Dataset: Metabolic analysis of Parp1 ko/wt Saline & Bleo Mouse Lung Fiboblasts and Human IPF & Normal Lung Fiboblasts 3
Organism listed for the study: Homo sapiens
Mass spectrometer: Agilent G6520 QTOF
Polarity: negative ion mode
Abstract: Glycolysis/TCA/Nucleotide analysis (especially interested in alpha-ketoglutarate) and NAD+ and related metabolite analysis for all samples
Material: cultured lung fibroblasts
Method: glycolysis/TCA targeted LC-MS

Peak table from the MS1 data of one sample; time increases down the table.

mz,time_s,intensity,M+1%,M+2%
195.809,218,5.8e2,-,-
185.152,218,4.7e2,-,-
235.181,219,7.7e2,-,-
142.018,219,5.3e2,-,-
197.806,219,4.8e2,-,-
435.083,220,1.1e3,-,-
293.176,220,5.4e2,-,-
715.972,220,4.8e2,-,-
299.000,221,8.4e2,-,-
208.072,221,8.3e2,-,-
449.096,221,7.0e2,-,-
345.086,221,5.0e2,-,-
177.040,222,6.4e2,-,-
271.156,222,4.8e2,-,-
223.018,223,7.5e2,-,-
349.014,224,5.2e2,-,-
1036.063,224,4.8e2,-,-
176.989,225,7.9e2,-,-
194.903,225,5.3e2,-,-
413.232,226,6.6e2,-,-
999.014,226,4.9e2,-,-
897.024,228,5.4e2,-,-
331.911,228,4.7e2,-,-
417.070,229,8.9e2,-,-
603.956,229,7.3e2,-,-
796.019,229,6.1e2,-,-
994.026,229,5.4e2,-,-
116.072,229,5.3e2,-,-
347.011,229,4.9e2,-,-
709.935,229,4.7e2,-,-
1008.012,230,8.0e2,-,-
235.177,230,7.1e2,-,-
176.986,231,8.8e2,-,-
183.004,231,6.2e2,-,-
417.076,231,5.2e2,-,-
151.043,232,5.9e2,-,-
263.051,233,1.0e3,-,-
479.182,233,5.5e2,-,-
130.087,234,7.2e2,-,-
269.247,234,7.0e2,-,-
223.019,235,5.1e2,-,-
884.007,236,5.9e2,-,-
241.213,238,1.1e3,-,-
985.005,238,5.1e2,-,-
286.103,239,5.2e2,-,-
279.232,240,4.8e2,-,-
828.984,241,5.1e2,-,-
305.018,242,8.2e2,-,-
293.175,242,7.3e2,-,-
314.042,242,6.1e2,-,-
257.927,242,5.1e2,-,-
345.089,242,4.9e2,-,-
223.016,243,8.0e2,-,-
349.013,243,7.0e2,-,-
269.242,243,5.5e2,-,-
115.039,244,6.2e2,-,-
177.044,244,5.3e2,-,-
253.217,245,9.7e2,-,-
430.126,245,6.0e2,-,-
293.178,246,9.5e2,-,-
435.082,246,9.2e2,-,-
176.987,246,9.1e2,-,-
357.930,246,6.3e2,-,-
994.028,249,6.2e2,-,-
969.000,249,6.0e2,-,-
158.127,249,5.3e2,-,-
135.047,250,1.0e3,-,-
179.054,250,5.1e2,-,-
347.011,251,5.3e2,-,-
194.906,251,4.9e2,-,-
129.090,252,1.1e3,-,-
1006.971,252,4.7e2,-,-
197.806,254,6.1e2,-,-
171.100,256,1.0e3,-,-
116.075,256,5.8e2,-,-
299.003,257,9.5e2,-,-
149.043,257,6.5e2,-,-
347.007,258,6.0e2,-,-
177.039,261,9.5e2,-,-
357.929,261,6.7e2,-,-
388.817,261,5.7e2,-,-
116.972,262,9.8e2,-,-
183.006,262,8.3e2,-,-
897.014,262,6.2e2,-,-
593.978,262,5.3e2,-,-
715.974,262,4.9e2,-,-
154.945,264,7.1e2,-,-
269.243,264,5.2e2,-,-
271.083,264,5.1e2,-,-
235.180,265,6.8e2,-,-
430.122,265,5.8e2,-,-
340.994,265,5.5e2,-,-
312.043,266,1.1e3,-,-
279.231,266,7.7e2,-,-
198.067,269,5.3e2,-,-
866.010,269,4.8e2,-,-
136.892,270,9.2e2,-,-
210.069,270,7.3e2,-,-
757.978,270,5.0e2,-,-
386.820,271,6.1e2,-,-
314.041,272,6.7e2,-,-
142.019,272,6.0e2,-,-
149.042,273,6.9e2,-,-
367.357,274,6.3e2,-,-
225.080,274,5.1e2,-,-
312.905,274,5.0e2,-,-
210.067,278,6.6e2,-,-
208.070,279,1.2e3,-,-
603.962,279,5.3e2,-,-
257.926,279,4.7e2,-,-
428.127,280,9.4e2,-,-
269.247,280,8.1e2,-,-
449.098,280,5.2e2,-,-
311.168,281,9.2e2,-,-
417.072,281,6.4e2,-,-
223.022,281,5.8e2,-,-
421.223,282,6.0e2,-,-
269.242,282,5.2e2,-,-
249.974,283,7.1e2,-,-
274.050,283,6.8e2,-,-
299.007,284,8.3e2,-,-
388.820,284,5.9e2,-,-
89.024,285,1.3e3,-,-
305.019,285,9.6e2,-,-
339.326,285,8.9e2,-,-
199.168,285,8.1e2,-,-
154.946,285,7.8e2,-,-
315.041,285,5.3e2,-,-
312.043,287,1.2e3,-,-
349.015,287,9.5e2,-,-
191.057,287,6.4e2,-,-
211.065,288,6.2e2,-,-
135.043,289,7.3e2,-,-
235.180,290,8.5e2,-,-
221.023,290,4.7e2,-,-
174.990,291,7.4e2,-,-
303.229,291,6.6e2,-,-
828.994,291,5.0e2,-,-
197.806,291,4.7e2,-,-
330.918,293,1.2e3,-,-
263.052,295,9.7e2,-,-
314.042,295,7.9e2,-,-
225.078,295,4.9e2,-,-
208.068,296,8.0e2,-,-
603.950,296,5.4e2,-,-
185.154,296,5.1e2,-,-
449.098,297,6.9e2,-,-
430.125,298,5.7e2,-,-
242.174,298,5.6e2,-,-
332.914,298,5.4e2,-,-
435.083,299,9.8e2,-,-
298.999,300,7.2e2,-,-
210.069,300,6.5e2,-,-
982.337,300,5.7e2,-,-
469.941,302,6.6e2,-,-
909.987,302,6.4e2,-,-
1090.036,302,6.4e2,-,-
151.055,303,1.2e3,-,-
785.976,303,1.2e3,-,-
347.009,303,1.2e3,-,-
1008.006,303,1.1e3,-,-
481.963,303,1.1e3,-,-
223.018,303,1.1e3,-,-
357.930,303,9.9e2,-,-
469.016,303,9.5e2,-,-
345.012,303,9.4e2,-,-
867.004,303,8.5e2,-,-
935.966,303,8.4e2,-,-
994.029,303,8.4e2,-,-
715.974,303,8.2e2,-,-
201.037,303,8.0e2,-,-
113.022,303,8.0e2,-,-
303.229,303,7.5e2,-,-
1148.199,303,7.3e2,-,-
142.020,303,7.2e2,-,-
1080.008,303,7.1e2,-,-
976.003,303,6.9e2,-,-
989.013,303,6.9e2,-,-
176.990,303,6.7e2,-,-
858.975,303,6.1e2,-,-
840.004,303,5.9e2,-,-
962.995,303,5.8e2,-,-
866.014,303,5.6e2,-,-
1092.130,303,5.5e2,-,-
185.153,303,5.5e2,-,-
1010.019,303,5.3e2,-,-
1072.054,303,5.0e2,-,-
503.964,303,4.9e2,-,-
603.960,304,1.2e3,-,-
1046.005,304,1.0e3,-,-
968.998,304,7.9e2,-,-
305.243,304,7.9e2,-,-
1005.006,304,7.6e2,-,-
183.004,304,6.6e2,-,-
709.942,304,5.8e2,-,-
757.978,304,5.0e2,-,-
924.038,304,4.7e2,-,-
1008.015,305,1.1e3,-,-
171.101,305,7.2e2,-,-
293.178,305,5.8e2,-,-
